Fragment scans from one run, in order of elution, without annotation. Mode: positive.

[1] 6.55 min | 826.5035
{"mz": [89.062,107.045,107.084,117.093,129.092,133.086,134.090,168.104,177.110,184.072,207.788,221.137,239.235,282.136,283.172,283.262,284.267,311.293,327.200,393.225,437.229,469.314,614.418,637.374,780.465,823.465,823.527,824.433], "intensity": [15,7,8,9,6,32,8,7,16,10,7,7,7,8,8,100,17,15,8,6,7,7,7,8,8,8,9,7]}

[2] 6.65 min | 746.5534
{"mz": [89.060,133.084,177.111,221.133,227.127,283.260,284.263,285.264,311.291], "intensity": [7,18,16,8,4,100,22,4,5]}

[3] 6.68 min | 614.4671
{"mz": [89.058,133.083,177.106,255.225,283.255,284.258], "intensity": [7,20,11,7,100,21]}

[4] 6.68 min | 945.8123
{"mz": [89.058,133.082,166.086,177.106,188.098,283.255,284.259], "intensity": [7,20,5,10,4,100,24]}

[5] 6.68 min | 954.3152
{"mz": [89.058,133.083,177.107,210.110,221.133,283.170,283.255,284.258], "intensity": [9,23,17,5,8,5,100,31]}

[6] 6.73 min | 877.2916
{"mz": [89.061,133.086,177.111,188.102,221.137,283.262,284.265,377.214], "intensity": [6,19,14,5,5,100,18,5]}

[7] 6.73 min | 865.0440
{"mz": [89.060,133.086,177.111,221.137,283.262,284.265], "intensity": [7,18,11,5,100,25]}

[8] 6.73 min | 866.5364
{"mz": [89.060,133.086,177.112,221.137,283.175,283.262,284.265,377.212], "intensity": [7,20,15,6,5,100,23,4]}

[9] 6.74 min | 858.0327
{"mz": [89.060,133.086,166.089,177.112,188.102,221.137,283.174,283.262,284.264,285.267], "intensity": [7,16,5,12,5,4,4,100,23,4]}

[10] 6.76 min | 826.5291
{"mz": [89.061,133.088,177.112,283.175,283.263,284.267,824.740,824.995], "intensity": [7,14,11,4,100,22,6,5]}

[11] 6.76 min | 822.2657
{"mz": [89.060,133.086,177.112,221.139,283.263,284.266], "intensity": [9,18,14,4,100,28]}

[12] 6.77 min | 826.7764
{"mz": [87.047,89.060,133.086,134.089,153.090,175.098,177.112,184.071,221.139,283.175,283.264,284.267,285.265,311.297,333.198,377.221,586.783,823.542,824.543,824.738,825.005,825.247], "intensity": [4,8,15,4,5,5,22,7,5,6,100,36,7,6,5,5,4,58,41,10,6,5]}

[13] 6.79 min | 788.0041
{"mz": [89.061,133.087,177.113,188.104,283.264,284.266], "intensity": [7,16,17,5,100,24]}

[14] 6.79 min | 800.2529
{"mz": [89.061,133.087,177.113,178.117,221.138,255.232,256.237,283.174,283.264,284.268,285.270,309.277,311.292,327.203,797.547], "intensity": [7,19,15,6,9,41,4,5,100,29,5,4,8,4,4]}

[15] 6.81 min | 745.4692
{"mz": [89.061,133.087,177.112,188.103,210.116,221.139,283.263,284.267,311.296], "intensity": [7,17,10,5,5,6,100,26,8]}

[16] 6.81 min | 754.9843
{"mz": [89.061,133.086,177.112,221.140,255.232,283.176,283.264,284.268,311.294,377.215,751.512,752.520], "intensity": [5,19,10,6,14,4,100,17,8,6,6,5]}

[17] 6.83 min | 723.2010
{"mz": [89.061,102.068,133.086,177.112,210.115,221.139,283.175,283.263,284.266,311.293,377.214,721.452], "intensity": [12,5,18,14,5,4,6,100,25,10,8,5]}

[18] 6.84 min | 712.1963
{"mz": [87.045,89.060,133.086,144.076,177.112,221.138,255.231,283.263,284.267,309.281,311.292,312.299,377.216,709.452], "intensity": [5,14,21,5,14,6,4,100,20,4,13,6,7,6]}

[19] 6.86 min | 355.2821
{"mz": [81.078,93.077,95.084,105.065,109.102,119.090,125.054,133.100,135.114,142.072,149.133,159.083,161.132,185.097,188.048,193.115,209.125,220.126,263.081,263.233,353.347,355.281], "intensity": [6,7,7,8,12,7,6,5,6,6,7,6,6,7,6,5,6,6,7,7,6,100]}

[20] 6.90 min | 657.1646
{"mz": [89.060,133.086,137.135,173.100,175.095,175.145,221.139,232.132,239.152,241.163,265.251,283.156,283.179,283.263,284.266,305.156,309.281,311.293,331.175,333.192,377.220,437.234,456.296,469.326,497.306,527.358,654.735,655.420], "intensity": [11,54,15,12,11,13,15,11,11,11,13,14,13,100,26,11,19,64,11,18,13,12,13,14,15,11,14,13]}

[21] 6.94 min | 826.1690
{"mz": [89.063,102.069,107.084,124.083,129.056,133.085,177.113,184.075,188.103,200.121,227.134,273.180,283.171,283.264,291.128,311.295,312.298,333.199,354.219,377.216,387.273,413.236,421.238,479.225,483.283,483.590,745.421,824.549], "intensity": [21,10,9,10,10,14,37,29,11,9,14,11,11,26,10,100,12,10,10,14,9,12,10,10,9,9,9,14]}

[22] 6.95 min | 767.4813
{"mz": [87.046,89.062,133.087,166.090,177.112,221.140,232.129,283.178,283.263,284.266,287.147,311.294,312.298,377.209,765.526], "intensity": [6,10,22,6,18,7,4,4,38,11,4,100,24,4,4]}

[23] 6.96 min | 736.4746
{"mz": [89.061,133.086,177.112,221.140,283.177,283.263,284.268,285.267,311.294,312.299,736.469], "intensity": [12,20,13,6,5,100,18,5,37,10,6]}

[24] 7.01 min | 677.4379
{"mz": [89.060,97.101,102.069,133.085,177.112,227.125,283.262,284.265,311.293,312.296,377.215,675.443,677.438], "intensity": [11,4,5,22,12,4,100,33,18,5,11,7,5]}

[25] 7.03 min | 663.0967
{"mz": [89.060,95.049,102.070,117.089,133.085,147.102,177.112,178.116,188.108,199.093,221.139,227.126,283.263,284.265,287.145,311.293,312.298,313.295,333.191,337.269,421.238,463.245,613.339,661.342], "intensity": [14,6,5,6,21,4,22,5,5,7,12,6,54,5,4,100,29,6,5,4,5,6,4,8]}

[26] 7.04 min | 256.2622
{"mz": [81.069,88.078,91.051,93.068,95.088,102.092,103.095,116.105,117.994,123.119,127.968,139.988,149.948,153.148,162.133,163.980,164.989,217.155,228.235,256.261], "intensity": [8,15,10,9,7,24,8,8,9,10,9,8,6,7,8,11,5,7,8,100]}

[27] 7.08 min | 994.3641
{"mz": [87.045,89.060,117.089,133.086,146.094,175.095,177.111,188.103,221.137,311.293,312.296,355.319], "intensity": [4,6,5,31,5,4,15,5,6,100,20,4]}

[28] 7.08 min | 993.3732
{"mz": [89.061,113.060,133.085,144.077,175.097,177.112,221.137,311.292,312.296,421.237], "intensity": [9,4,24,4,5,19,5,100,23,4]}

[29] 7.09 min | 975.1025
{"mz": [89.060,133.085,144.077,166.090,175.093,177.111,188.104,210.115,221.138,283.176,311.293,312.297,377.213], "intensity": [10,19,5,6,4,18,6,4,4,6,100,27,5]}

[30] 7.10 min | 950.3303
{"mz": [89.059,117.090,133.084,144.076,166.089,177.110,188.101,221.136,311.290,312.293,616.417], "intensity": [12,5,22,4,4,16,4,5,100,22,5]}

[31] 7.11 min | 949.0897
{"mz": [89.060,133.084,144.075,146.092,177.110,188.101,221.135,283.172,311.290,312.294,313.296,353.262,615.414,616.417,617.419], "intensity": [9,23,5,4,20,6,6,5,100,27,4,5,20,11,4]}

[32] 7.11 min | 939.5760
{"mz": [89.059,133.084,166.089,177.110,188.102,221.135,232.126,311.290,312.293], "intensity": [7,17,4,14,5,4,5,100,20]}

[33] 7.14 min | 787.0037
{"mz": [89.059,133.085,177.112,283.260,284.263,285.264,311.290], "intensity": [4,12,5,100,20,4,6]}

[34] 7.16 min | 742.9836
{"mz": [89.060,133.086,177.111,221.137,283.262,284.265,311.293], "intensity": [4,7,5,4,100,24,12]}

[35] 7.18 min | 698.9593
{"mz": [133.086,177.112,283.263,284.266,311.294], "intensity": [8,4,100,17,16]}

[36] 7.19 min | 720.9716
{"mz": [89.060,133.087,177.112,184.074,221.139,283.173,283.262,284.266,311.293,312.297,377.215], "intensity": [5,17,6,5,7,4,100,31,24,9,5]}

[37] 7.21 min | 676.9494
{"mz": [89.061,133.087,177.113,283.264,284.268,311.295], "intensity": [4,9,6,100,17,13]}

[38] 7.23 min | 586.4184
{"mz": [133.087,283.264,284.268], "intensity": [5,100,17]}

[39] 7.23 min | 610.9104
{"mz": [283.265,284.268], "intensity": [100,16]}

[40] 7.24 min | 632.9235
{"mz": [133.087,283.265,284.268,311.297], "intensity": [5,100,15,6]}

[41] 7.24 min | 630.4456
{"mz": [133.088,177.113,283.265,284.268,311.296], "intensity": [6,5,100,16,12]}

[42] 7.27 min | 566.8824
{"mz": [283.264,284.267], "intensity": [100,15]}

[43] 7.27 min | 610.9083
{"mz": [133.087,177.112,283.263,284.267,311.295], "intensity": [6,8,100,20,8]}

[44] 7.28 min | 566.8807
{"mz": [283.263,284.266], "intensity": [100,15]}

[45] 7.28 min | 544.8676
{"mz": [283.263,284.266], "intensity": [100,14]}

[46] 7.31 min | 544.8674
{"mz": [133.086,283.263,284.266], "intensity": [5,100,21]}

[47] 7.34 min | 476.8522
{"mz": [133.085,283.263,284.267], "intensity": [4,100,23]}

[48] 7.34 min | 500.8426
{"mz": [283.263,284.267], "intensity": [100,17]}

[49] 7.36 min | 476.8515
{"mz": [133.086,283.264,284.267,377.216], "intensity": [6,100,20,5]}

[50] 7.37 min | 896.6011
{"mz": [283.263,284.266,285.269,896.601], "intensity": [7,6,3,100]}

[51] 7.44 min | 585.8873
{"mz": [89.061,115.073,131.077,133.086,134.088,144.074,161.055,177.113,199.094,283.262,284.264,297.277,309.279,311.293,312.298,317.168,333.186,378.221,419.228,421.236,513.345,527.358,551.439,569.315,582.865,582.966,583.376,583.876], "intensity": [9,11,7,17,9,9,7,9,7,20,7,30,10,100,30,9,7,7,8,7,8,9,7,8,11,7,15,15]}

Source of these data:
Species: Homo sapiens
Instrument: maXis
Study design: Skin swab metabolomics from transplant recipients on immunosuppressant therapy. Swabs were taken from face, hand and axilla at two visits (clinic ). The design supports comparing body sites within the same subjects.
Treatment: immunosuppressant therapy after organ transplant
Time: lab visit
Clinical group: transplant recipients, chronic illness
Extract: methanol 100%
Material: face skin swab
Side: Right
Method: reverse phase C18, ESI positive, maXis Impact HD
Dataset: ImmunosuppressantStudy Skin mzXML PUBLIC
